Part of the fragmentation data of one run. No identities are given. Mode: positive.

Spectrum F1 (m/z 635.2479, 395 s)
Product m/z: 455.188, 456.195, 473.198, 474.165, 474.202, 635.247
intensity: 12, 6, 100, 5, 29, 12

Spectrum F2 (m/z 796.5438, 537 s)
Product m/z: 184.074, 185.078, 439.225, 457.237, 659.604, 660.603, 778.544, 779.550, 793.498, 794.510
intensity: 100, 6, 3, 10, 20, 8, 13, 13, 8, 3

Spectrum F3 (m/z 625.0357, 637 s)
Product m/z: 475.994, 477.989, 540.006, 558.016, 622.029, 623.032
intensity: 2, 4, 10, 4, 100, 18

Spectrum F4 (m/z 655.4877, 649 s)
Product m/z: 319.224, 338.270, 375.255, 655.488
intensity: 4, 4, 12, 100

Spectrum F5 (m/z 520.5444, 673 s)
Product m/z: 88.112, 240.234, 240.268, 241.272, 282.279, 324.332, 338.347, 520.547
intensity: 5, 5, 5, 4, 4, 4, 4, 100

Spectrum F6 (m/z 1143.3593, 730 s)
Product m/z: 133.083, 207.176, 210.119, 245.230, 263.237, 264.238, 283.263, 307.264, 308.268, 309.269, 570.368, 570.876, 833.465, 834.476, 877.500, 1139.737, 1140.724, 1143.349
intensity: 4, 4, 4, 8, 16, 5, 5, 56, 9, 5, 10, 10, 17, 7, 6, 8, 5, 100

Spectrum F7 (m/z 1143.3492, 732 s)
Product m/z: 151.100, 177.110, 245.227, 263.239, 264.242, 281.246, 307.263, 308.265, 570.359, 570.875, 833.477, 834.479, 861.598, 1139.731, 1140.740, 1141.777, 1143.351
intensity: 5, 6, 7, 15, 6, 5, 58, 14, 5, 5, 15, 5, 4, 13, 7, 6, 100

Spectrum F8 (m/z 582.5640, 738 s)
Product m/z: 97.100, 105.069, 122.065, 122.097, 282.278, 580.516, 582.560
intensity: 4, 42, 5, 38, 5, 4, 100

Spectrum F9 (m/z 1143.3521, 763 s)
Product m/z: 133.088, 210.118, 245.221, 263.242, 281.246, 307.262, 308.269, 309.274, 570.370, 570.872, 833.480, 834.480, 1139.729, 1139.833, 1140.715, 1143.350
intensity: 6, 6, 5, 10, 7, 41, 8, 3, 5, 4, 15, 5, 9, 4, 4, 100

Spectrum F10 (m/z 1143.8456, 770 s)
Product m/z: 123.115, 179.146, 245.223, 263.236, 281.248, 283.174, 307.263, 308.265, 570.368, 570.857, 701.394, 833.464, 834.482, 877.493, 1001.707, 1139.756, 1140.751, 1141.811, 1143.850
intensity: 10, 6, 11, 18, 5, 5, 70, 14, 7, 6, 6, 17, 8, 5, 6, 6, 5, 6, 100

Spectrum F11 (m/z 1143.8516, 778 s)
Product m/z: 123.116, 125.135, 133.087, 166.092, 210.120, 245.228, 246.225, 263.235, 307.265, 308.268, 570.371, 570.870, 833.473, 861.613, 1139.716, 1140.733, 1143.850
intensity: 6, 5, 8, 7, 6, 6, 5, 13, 79, 15, 9, 10, 16, 6, 9, 8, 100

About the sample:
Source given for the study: food metagenome
MS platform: maXis
Study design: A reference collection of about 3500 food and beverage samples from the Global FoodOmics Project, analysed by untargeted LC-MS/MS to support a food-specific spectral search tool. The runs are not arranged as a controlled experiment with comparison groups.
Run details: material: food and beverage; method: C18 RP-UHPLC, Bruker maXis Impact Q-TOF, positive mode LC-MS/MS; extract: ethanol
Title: Global Foodomics dataset 3500
Keywords: food
